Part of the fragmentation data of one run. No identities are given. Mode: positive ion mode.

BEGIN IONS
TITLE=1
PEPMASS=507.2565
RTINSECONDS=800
86.096 8
125.000 9
184.073 58
185.077 3
507.256 100
END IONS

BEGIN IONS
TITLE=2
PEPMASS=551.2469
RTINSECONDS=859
115.037 4
149.022 5
184.074 13
212.984 2
230.994 11
249.004 8
325.235 100
326.239 14
341.051 8
551.248 6
END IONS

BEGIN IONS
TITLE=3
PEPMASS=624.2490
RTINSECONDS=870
210.922 3
212.916 3
225.931 4
227.926 8
228.910 5
229.922 4
243.940 3
245.937 6
246.921 3
247.932 3
267.941 4
269.938 4
622.028 100
624.251 9
END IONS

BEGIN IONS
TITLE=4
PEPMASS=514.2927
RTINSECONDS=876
86.096 15
125.000 17
146.981 4
184.074 100
185.077 6
512.290 12
END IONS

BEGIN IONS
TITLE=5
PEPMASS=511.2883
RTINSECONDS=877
86.097 3
125.000 2
146.982 2
184.074 16
453.200 2
511.288 100
END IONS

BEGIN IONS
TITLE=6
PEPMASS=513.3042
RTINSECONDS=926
86.096 5
125.000 5
184.074 46
513.303 100
END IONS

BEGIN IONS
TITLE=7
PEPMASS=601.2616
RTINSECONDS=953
184.074 5
601.262 100
END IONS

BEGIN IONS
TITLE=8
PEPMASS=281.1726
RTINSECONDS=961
84.068 35
97.076 100
98.084 16
111.092 15
END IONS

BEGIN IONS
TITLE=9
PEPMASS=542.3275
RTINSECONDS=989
67.054 3
71.073 5
79.054 3
81.070 4
86.096 26
93.070 3
104.107 3
125.000 15
146.982 41
184.073 100
185.077 5
335.258 15
336.261 3
357.240 6
481.233 31
482.236 12
483.238 3
540.305 9
END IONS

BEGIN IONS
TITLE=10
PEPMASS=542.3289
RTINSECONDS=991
71.073 4
81.070 2
86.097 23
91.054 2
93.070 2
98.985 3
104.107 5
125.000 15
146.982 21
184.074 100
185.076 4
335.258 8
336.262 3
357.240 3
481.233 16
482.236 8
540.305 7
542.323 2
END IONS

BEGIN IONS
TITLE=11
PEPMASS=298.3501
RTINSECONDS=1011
74.097 38
298.347 100
END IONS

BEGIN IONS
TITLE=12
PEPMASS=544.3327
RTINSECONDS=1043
71.073 1
86.096 14
98.985 3
104.107 2
125.000 14
184.074 100
185.077 6
186.078 1
544.340 2
END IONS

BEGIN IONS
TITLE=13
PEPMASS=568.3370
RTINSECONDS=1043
71.073 2
86.096 11
98.984 2
104.107 2
125.000 12
184.073 100
185.077 5
568.340 1
END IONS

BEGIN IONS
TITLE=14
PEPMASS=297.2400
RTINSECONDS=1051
74.096 20
297.240 100
END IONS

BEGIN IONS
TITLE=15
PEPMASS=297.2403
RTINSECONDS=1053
74.096 8
297.240 100
END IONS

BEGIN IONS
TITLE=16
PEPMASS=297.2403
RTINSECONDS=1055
74.097 18
297.240 100
END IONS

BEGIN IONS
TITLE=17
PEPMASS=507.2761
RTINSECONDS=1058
195.003 27
313.273 9
507.272 100
END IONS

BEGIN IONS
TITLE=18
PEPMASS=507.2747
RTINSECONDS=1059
195.003 18
313.275 4
507.271 100
END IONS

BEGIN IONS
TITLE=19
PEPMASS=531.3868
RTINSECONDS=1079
184.073 13
195.003 5
531.387 100
END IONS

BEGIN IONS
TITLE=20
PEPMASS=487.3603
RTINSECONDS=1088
313.275 11
487.360 100
END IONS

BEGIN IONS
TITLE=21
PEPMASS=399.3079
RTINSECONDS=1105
311.294 28
312.299 5
399.308 100
END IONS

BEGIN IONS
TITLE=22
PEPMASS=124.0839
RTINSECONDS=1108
83.060 5
122.096 28
124.087 100
END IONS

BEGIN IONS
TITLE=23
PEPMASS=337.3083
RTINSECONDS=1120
337.235 100
337.271 13
337.308 5
END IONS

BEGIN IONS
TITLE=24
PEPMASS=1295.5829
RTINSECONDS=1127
659.287 100
659.792 1
660.290 36
661.293 7
662.295 1
977.437 13
977.938 16
978.438 9
978.942 3
979.439 1
1295.583 17
END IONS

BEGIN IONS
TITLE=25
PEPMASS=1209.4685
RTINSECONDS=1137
473.231 4
474.239 5
484.223 4
485.196 6
486.204 9
490.235 6
499.212 14
500.219 39
501.226 31
502.232 10
518.230 4
529.223 23
530.227 11
603.222 9
604.226 5
605.239 100
606.242 47
607.244 9
END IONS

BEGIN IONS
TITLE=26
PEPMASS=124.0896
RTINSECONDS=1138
83.060 6
122.096 33
124.087 100
END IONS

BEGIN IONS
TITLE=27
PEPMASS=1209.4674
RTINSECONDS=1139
473.234 7
484.186 5
485.195 10
486.202 7
498.204 16
499.211 28
500.218 37
501.225 33
502.230 11
527.207 8
528.211 8
529.223 27
530.227 11
603.223 43
604.226 26
605.238 100
606.242 42
607.244 11
END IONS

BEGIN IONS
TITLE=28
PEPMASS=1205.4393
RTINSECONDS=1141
471.217 5
482.209 4
483.181 8
484.189 9
485.193 5
488.220 5
497.197 9
498.204 35
499.210 29
500.216 14
501.225 5
527.207 26
528.210 11
529.220 4
603.223 100
604.227 40
605.237 19
606.242 7
END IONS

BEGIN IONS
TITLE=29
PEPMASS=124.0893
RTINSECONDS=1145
83.061 5
122.097 31
124.087 100
END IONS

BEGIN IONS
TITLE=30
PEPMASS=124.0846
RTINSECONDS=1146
83.061 5
122.097 29
124.087 100
END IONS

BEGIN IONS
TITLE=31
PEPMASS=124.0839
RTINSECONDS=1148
83.061 5
122.097 25
124.087 100
END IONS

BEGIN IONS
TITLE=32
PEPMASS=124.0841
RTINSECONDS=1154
83.060 4
122.097 22
124.087 100
END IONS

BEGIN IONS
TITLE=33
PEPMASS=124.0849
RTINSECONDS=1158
83.060 6
122.097 30
124.087 100
END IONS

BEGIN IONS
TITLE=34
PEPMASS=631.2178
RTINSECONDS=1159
226.952 10
409.144 5
410.148 5
423.160 9
424.168 10
425.173 8
426.181 5
439.191 8
440.198 6
451.156 6
452.163 6
469.164 6
631.218 100
END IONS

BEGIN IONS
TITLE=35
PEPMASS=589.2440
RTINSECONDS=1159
403.192 9
417.210 12
419.223 9
427.191 21
428.197 12
431.186 21
433.240 9
441.208 16
442.215 27
443.223 14
444.226 10
445.202 28
446.208 13
457.205 9
457.238 10
460.226 10
485.233 11
589.244 100
END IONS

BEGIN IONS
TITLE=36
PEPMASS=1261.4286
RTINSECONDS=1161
467.185 6
495.181 6
496.188 4
499.212 9
500.220 4
523.177 6
525.192 5
526.196 11
527.208 15
528.212 10
529.217 4
555.203 16
556.207 7
571.195 6
572.202 5
631.218 100
632.221 41
633.224 9
END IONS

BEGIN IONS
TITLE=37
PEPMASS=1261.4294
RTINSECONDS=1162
467.186 4
495.180 4
496.186 6
499.211 11
525.192 7
526.197 6
527.206 17
528.213 10
529.216 4
540.176 4
544.211 4
555.201 17
556.203 5
571.197 6
587.227 5
631.218 100
632.221 41
633.223 8
END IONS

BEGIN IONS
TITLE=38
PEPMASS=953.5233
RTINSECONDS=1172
953.524 100
END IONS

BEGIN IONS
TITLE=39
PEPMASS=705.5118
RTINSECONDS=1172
226.952 5
705.512 100
END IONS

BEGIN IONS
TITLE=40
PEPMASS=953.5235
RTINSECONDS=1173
79.054 2
85.028 2
97.029 2
651.300 3
953.524 100
END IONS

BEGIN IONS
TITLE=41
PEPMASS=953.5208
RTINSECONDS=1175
651.300 4
953.524 100
END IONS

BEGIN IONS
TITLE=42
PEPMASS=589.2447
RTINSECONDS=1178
412.167 4
413.176 6
425.177 3
426.184 3
427.191 15
428.197 9
429.205 4
441.170 3
441.206 7
442.214 10
443.219 5
456.193 3
457.238 8
458.241 4
471.217 4
483.182 3
487.212 3
589.245 100
END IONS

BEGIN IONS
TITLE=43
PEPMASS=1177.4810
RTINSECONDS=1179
457.239 16
458.244 7
483.217 8
484.224 9
485.233 18
486.239 13
487.244 3
498.204 4
501.227 4
502.235 5
513.228 19
514.232 8
529.223 6
530.227 3
545.254 6
589.244 100
590.247 39
591.251 8
END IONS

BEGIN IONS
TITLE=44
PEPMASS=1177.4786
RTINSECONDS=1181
456.229 5
457.238 16
458.243 8
483.218 11
484.224 11
485.233 21
486.239 13
502.234 5
511.213 4
513.228 23
514.231 8
529.224 8
545.255 6
587.229 16
588.232 9
589.244 100
590.248 42
591.250 9
END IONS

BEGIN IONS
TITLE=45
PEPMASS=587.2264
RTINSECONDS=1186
423.160 4
424.167 5
425.175 15
426.180 6
427.189 3
439.191 13
440.198 11
441.205 8
442.211 3
453.208 4
454.213 4
455.222 12
456.226 4
468.191 4
483.217 4
485.196 4
543.239 4
587.228 100
END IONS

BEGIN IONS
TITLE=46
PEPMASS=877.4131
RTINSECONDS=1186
270.985 3
329.027 3
877.414 100
END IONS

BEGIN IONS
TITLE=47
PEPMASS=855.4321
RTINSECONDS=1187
345.204 8
399.251 11
400.255 3
625.264 5
629.417 100
630.420 41
631.422 10
855.432 10
END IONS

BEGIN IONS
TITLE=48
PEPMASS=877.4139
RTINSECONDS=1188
270.986 4
329.028 3
575.189 5
811.463 3
877.413 100
END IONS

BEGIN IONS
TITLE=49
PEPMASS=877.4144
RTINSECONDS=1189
329.026 5
575.189 4
811.462 5
877.414 100
END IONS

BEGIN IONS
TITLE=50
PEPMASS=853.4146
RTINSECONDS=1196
184.073 3
198.965 3
270.986 2
329.029 4
575.191 3
783.429 6
851.458 3
853.415 100
END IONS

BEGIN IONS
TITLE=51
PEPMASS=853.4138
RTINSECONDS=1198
168.954 1
198.965 3
228.976 1
270.986 3
286.982 1
329.028 5
575.189 3
605.236 2
783.430 2
851.463 1
853.414 100
END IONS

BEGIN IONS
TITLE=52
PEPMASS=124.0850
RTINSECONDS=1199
83.061 4
122.096 26
124.087 100
END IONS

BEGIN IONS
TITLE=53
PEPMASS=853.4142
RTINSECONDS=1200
168.954 1
198.966 2
228.976 1
270.985 3
286.980 1
329.028 5
575.190 4
576.194 1
605.238 2
783.427 1
851.453 1
853.414 100
END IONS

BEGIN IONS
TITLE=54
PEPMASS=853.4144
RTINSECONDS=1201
168.954 1
198.965 2
228.976 2
270.985 2
286.979 1
288.997 1
329.028 5
575.188 3
605.238 2
783.431 1
853.413 100
END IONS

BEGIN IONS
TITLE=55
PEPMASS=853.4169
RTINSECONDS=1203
198.965 2
270.986 2
329.028 4
575.187 3
605.234 2
783.429 2
853.413 100
END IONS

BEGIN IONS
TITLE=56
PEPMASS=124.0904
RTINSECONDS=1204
83.060 5
122.097 27
124.087 100
END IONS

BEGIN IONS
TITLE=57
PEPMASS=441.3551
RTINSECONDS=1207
441.355 100
END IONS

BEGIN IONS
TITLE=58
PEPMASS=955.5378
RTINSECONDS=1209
653.313 3
955.538 100
END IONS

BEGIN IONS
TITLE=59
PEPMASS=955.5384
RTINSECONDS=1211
97.028 2
653.315 4
955.538 100
END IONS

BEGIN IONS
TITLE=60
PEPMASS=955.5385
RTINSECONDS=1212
653.314 3
955.539 100
END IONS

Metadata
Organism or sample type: Pseudo-nitzschia multistriata
Acquired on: Bruker Daltonics maXis series
This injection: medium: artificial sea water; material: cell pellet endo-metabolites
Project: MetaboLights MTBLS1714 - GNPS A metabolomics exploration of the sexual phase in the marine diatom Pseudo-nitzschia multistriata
